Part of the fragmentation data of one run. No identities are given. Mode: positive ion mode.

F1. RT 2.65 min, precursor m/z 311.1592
1) 311.160 Th, 100
2) 309.180 Th, 44
3) 209.127 Th, 28
4) 211.106 Th, 27
5) 193.095 Th, 25
6) 176.055 Th, 13
7) 210.127 Th, 9
8) 84.081 Th, 9
9) 293.153 Th, 9
10) 112.037 Th, 8
11) 152.084 Th, 7
12) 131.000 Th, 7
13) 109.074 Th, 7
14) 137.069 Th, 6

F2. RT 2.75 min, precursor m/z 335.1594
1) 235.106 Th, 100
2) 335.160 Th, 86
3) 238.126 Th, 48
4) 135.052 Th, 19
5) 84.079 Th, 8
6) 130.998 Th, 7
7) 190.086 Th, 6
8) 236.113 Th, 6
9) 156.077 Th, 6
10) 110.071 Th, 5
11) 207.106 Th, 5
12) 116.069 Th, 5
13) 302.149 Th, 5
14) 123.046 Th, 5

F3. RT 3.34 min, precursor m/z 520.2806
1) 206.116 Th, 100
2) 520.279 Th, 46
3) 425.241 Th, 40
4) 277.190 Th, 15
5) 220.133 Th, 14
6) 207.120 Th, 13
7) 107.047 Th, 12
8) 260.164 Th, 10
9) 426.246 Th, 10
10) 110.070 Th, 9
11) 149.057 Th, 7
12) 116.069 Th, 5
13) 235.143 Th, 4
14) 86.096 Th, 4

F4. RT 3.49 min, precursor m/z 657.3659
1) 657.366 Th, 100
2) 173.130 Th, 12
3) 86.095 Th, 7
4) 116.069 Th, 5
5) 115.035 Th, 5
6) 622.022 Th, 5
7) 201.124 Th, 5
8) 501.283 Th, 5
9) 255.150 Th, 4
10) 174.127 Th, 4
11) 270.109 Th, 4
12) 233.094 Th, 4
13) 202.055 Th, 4
14) 617.324 Th, 4

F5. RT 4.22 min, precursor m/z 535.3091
1) 535.309 Th, 100
2) 224.939 Th, 3
3) 533.278 Th, 3
4) 145.104 Th, 3
5) 201.123 Th, 3

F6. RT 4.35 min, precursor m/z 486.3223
1) 486.323 Th, 100
2) 173.132 Th, 12
3) 199.145 Th, 7
4) 147.113 Th, 7
5) 445.256 Th, 7
6) 152.070 Th, 7
7) 484.278 Th, 7
8) 145.103 Th, 7
9) 161.127 Th, 6
10) 468.319 Th, 6
11) 107.083 Th, 5
12) 183.117 Th, 5
13) 201.161 Th, 5
14) 185.136 Th, 5

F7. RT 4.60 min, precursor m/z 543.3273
1) 543.329 Th, 100
2) 499.342 Th, 22
3) 541.317 Th, 7
4) 499.302 Th, 6
5) 500.344 Th, 6

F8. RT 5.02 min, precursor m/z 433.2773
1) 433.280 Th, 100
2) 431.272 Th, 28
3) 431.227 Th, 8
4) 95.085 Th, 6
5) 183.112 Th, 5

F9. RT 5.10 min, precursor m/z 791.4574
1) 791.457 Th, 100
2) 169.120 Th, 1

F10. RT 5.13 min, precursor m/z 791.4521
1) 791.458 Th, 100
2) 789.413 Th, 5

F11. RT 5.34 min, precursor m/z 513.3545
1) 513.354 Th, 100
2) 511.302 Th, 23
3) 173.133 Th, 8
4) 261.026 Th, 6
5) 147.115 Th, 6
6) 279.038 Th, 6
7) 159.117 Th, 5
8) 189.163 Th, 5
9) 293.016 Th, 5
10) 187.150 Th, 4
11) 107.083 Th, 4
12) 135.115 Th, 4
13) 365.086 Th, 4
14) 189.008 Th, 4

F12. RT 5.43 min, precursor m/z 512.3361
1) 512.340 Th, 100
2) 219.143 Th, 5
3) 509.294 Th, 5

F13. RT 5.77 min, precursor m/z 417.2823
1) 417.282 Th, 100
2) 119.084 Th, 18
3) 135.079 Th, 3
4) 120.089 Th, 2
5) 107.083 Th, 1
6) 91.053 Th, 1

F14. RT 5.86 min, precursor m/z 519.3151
1) 519.313 Th, 100
2) 461.305 Th, 17

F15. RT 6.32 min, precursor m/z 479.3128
1) 479.314 Th, 100
2) 405.156 Th, 3

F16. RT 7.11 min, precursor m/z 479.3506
1) 479.348 Th, 100
2) 136.922 Th, 6
3) 165.089 Th, 5
4) 298.888 Th, 4

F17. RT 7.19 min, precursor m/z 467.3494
1) 467.351 Th, 100
2) 262.917 Th, 11
3) 177.164 Th, 6
4) 175.152 Th, 5
5) 147.117 Th, 4
6) 149.133 Th, 4

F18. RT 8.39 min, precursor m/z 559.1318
1) 559.130 Th, 100
2) 80.948 Th, 2
3) 358.064 Th, 1
4) 557.247 Th, 1

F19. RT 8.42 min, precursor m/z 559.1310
1) 559.132 Th, 100
2) 301.213 Th, 2
3) 226.949 Th, 2
4) 268.999 Th, 1

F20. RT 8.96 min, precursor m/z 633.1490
1) 633.150 Th, 100
2) 357.071 Th, 3
3) 358.068 Th, 2
4) 225.066 Th, 1

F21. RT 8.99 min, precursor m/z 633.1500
1) 633.150 Th, 100
2) 357.066 Th, 2
3) 223.061 Th, 2
4) 301.060 Th, 1
5) 356.072 Th, 1
6) 355.069 Th, 1
7) 225.050 Th, 1
8) 184.884 Th, 1
9) 287.006 Th, 1
10) 359.066 Th, 1
11) 299.061 Th, 1

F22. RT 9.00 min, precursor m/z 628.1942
1) 355.069 Th, 100
2) 223.065 Th, 59
3) 359.029 Th, 39
4) 267.002 Th, 37
5) 184.887 Th, 36
6) 301.060 Th, 33
7) 281.047 Th, 28
8) 285.010 Th, 27
9) 357.071 Th, 24
10) 356.071 Th, 19
11) 625.404 Th, 19
12) 286.007 Th, 19
13) 625.030 Th, 16
14) 429.088 Th, 15

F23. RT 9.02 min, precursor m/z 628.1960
1) 355.072 Th, 100
2) 285.006 Th, 44
3) 299.059 Th, 29
4) 223.066 Th, 28
5) 356.071 Th, 24
6) 371.101 Th, 22
7) 184.886 Th, 22
8) 357.071 Th, 21
9) 281.052 Th, 19
10) 225.046 Th, 17
11) 625.041 Th, 16
12) 73.046 Th, 15
13) 300.061 Th, 13
14) 297.075 Th, 12

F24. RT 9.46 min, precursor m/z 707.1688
1) 707.169 Th, 100
2) 223.064 Th, 2
3) 355.063 Th, 2
4) 357.064 Th, 2
5) 361.027 Th, 2

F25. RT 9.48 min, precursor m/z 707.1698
1) 707.169 Th, 100
2) 357.064 Th, 2
3) 223.062 Th, 1
4) 355.075 Th, 1
5) 299.059 Th, 1
6) 361.029 Th, 1
7) 184.891 Th, 1
8) 300.060 Th, 1
9) 266.997 Th, 1

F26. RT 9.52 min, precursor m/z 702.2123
1) 355.071 Th, 100
2) 359.025 Th, 45
3) 223.063 Th, 41
4) 285.011 Th, 37
5) 341.016 Th, 32
6) 299.063 Th, 28
7) 357.065 Th, 26
8) 281.050 Th, 25
9) 184.890 Th, 25
10) 361.030 Th, 23
11) 225.043 Th, 22
12) 356.069 Th, 22
13) 429.082 Th, 18
14) 371.105 Th, 18

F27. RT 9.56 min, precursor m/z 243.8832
1) 124.086 Th, 100
2) 148.086 Th, 15
3) 228.890 Th, 11
4) 115.963 Th, 10
5) 107.059 Th, 10
6) 192.872 Th, 9
7) 74.937 Th, 8
8) 210.881 Th, 7
9) 133.973 Th, 6
10) 230.873 Th, 6
11) 116.967 Th, 5

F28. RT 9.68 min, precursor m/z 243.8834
1) 124.086 Th, 100
2) 148.086 Th, 27
3) 115.963 Th, 16
4) 210.883 Th, 13
5) 228.893 Th, 13
6) 74.936 Th, 10
7) 165.109 Th, 10
8) 192.874 Th, 8
9) 107.058 Th, 7
10) 76.932 Th, 7
11) 194.869 Th, 6
12) 185.079 Th, 6
13) 174.864 Th, 5
14) 135.969 Th, 5

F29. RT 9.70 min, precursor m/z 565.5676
1) 310.311 Th, 100
2) 282.279 Th, 90
3) 283.280 Th, 23
4) 299.305 Th, 22
5) 327.335 Th, 20
6) 281.294 Th, 18
7) 311.314 Th, 17
8) 309.326 Th, 14
9) 184.888 Th, 13
10) 563.525 Th, 11
11) 284.814 Th, 10
12) 565.575 Th, 6
13) 423.237 Th, 6
14) 563.372 Th, 5

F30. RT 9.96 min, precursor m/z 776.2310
1) 355.070 Th, 100
2) 299.062 Th, 54
3) 223.062 Th, 41
4) 359.030 Th, 40
5) 371.100 Th, 38
6) 356.070 Th, 36
7) 285.007 Th, 35
8) 357.067 Th, 28
9) 300.060 Th, 25
10) 341.025 Th, 19
11) 281.052 Th, 17
12) 372.103 Th, 17
13) 430.085 Th, 17
14) 429.088 Th, 16

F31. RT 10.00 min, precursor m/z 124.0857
1) 122.095 Th, 100
2) 106.064 Th, 31
3) 121.088 Th, 28
4) 124.085 Th, 24
5) 107.071 Th, 24
6) 120.079 Th, 9
7) 79.053 Th, 8
8) 83.057 Th, 5
9) 81.067 Th, 5
10) 93.072 Th, 4

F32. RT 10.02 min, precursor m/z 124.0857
1) 122.095 Th, 100
2) 121.087 Th, 42
3) 106.064 Th, 31
4) 124.085 Th, 30
5) 107.071 Th, 20
6) 79.053 Th, 15
7) 77.038 Th, 9
8) 120.079 Th, 9
9) 81.068 Th, 8
10) 108.078 Th, 5

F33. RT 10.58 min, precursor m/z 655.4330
1) 655.432 Th, 100
2) 460.295 Th, 82
3) 461.298 Th, 38
4) 445.274 Th, 30
5) 443.291 Th, 7
6) 123.079 Th, 7
7) 267.123 Th, 6
8) 446.283 Th, 5
9) 179.099 Th, 5
10) 197.080 Th, 5

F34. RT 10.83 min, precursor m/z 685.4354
1) 685.437 Th, 100
2) 323.141 Th, 10
3) 683.631 Th, 8
4) 115.965 Th, 7
5) 683.339 Th, 7
6) 181.084 Th, 6
7) 627.542 Th, 5

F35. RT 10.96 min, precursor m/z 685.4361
1) 685.437 Th, 100
2) 683.635 Th, 9
3) 216.923 Th, 7
4) 163.072 Th, 7
5) 197.074 Th, 6
6) 683.574 Th, 6
7) 117.959 Th, 6
8) 682.581 Th, 5

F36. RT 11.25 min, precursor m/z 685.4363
1) 685.435 Th, 100

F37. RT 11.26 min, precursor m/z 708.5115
1) 607.391 Th, 100
2) 495.266 Th, 96
3) 663.453 Th, 95
4) 551.327 Th, 86
5) 608.395 Th, 50
6) 664.458 Th, 50
7) 552.331 Th, 45
8) 496.269 Th, 34
9) 439.201 Th, 18
10) 705.480 Th, 13
11) 609.400 Th, 12
12) 497.260 Th, 12
13) 665.462 Th, 7
14) 132.981 Th, 7

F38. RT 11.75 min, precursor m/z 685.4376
1) 685.435 Th, 100
2) 158.963 Th, 6
3) 216.921 Th, 6
4) 226.951 Th, 4
5) 218.922 Th, 3
6) 175.031 Th, 2
7) 683.650 Th, 2
8) 293.173 Th, 2
9) 123.039 Th, 2

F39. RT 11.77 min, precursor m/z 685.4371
1) 685.435 Th, 100
2) 226.948 Th, 6
3) 683.619 Th, 5
4) 683.426 Th, 3
5) 90.973 Th, 3
6) 200.950 Th, 2
7) 64.976 Th, 2
8) 309.131 Th, 2
9) 218.916 Th, 2
10) 132.985 Th, 2
11) 183.059 Th, 2
12) 216.918 Th, 2
13) 177.089 Th, 2

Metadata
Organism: Mus musculus
MS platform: maXis
Time: day 9 of C21
Treatment: control virus (no DREADD) with C21
Material: feces
Genotype: TH-Cre
Accession: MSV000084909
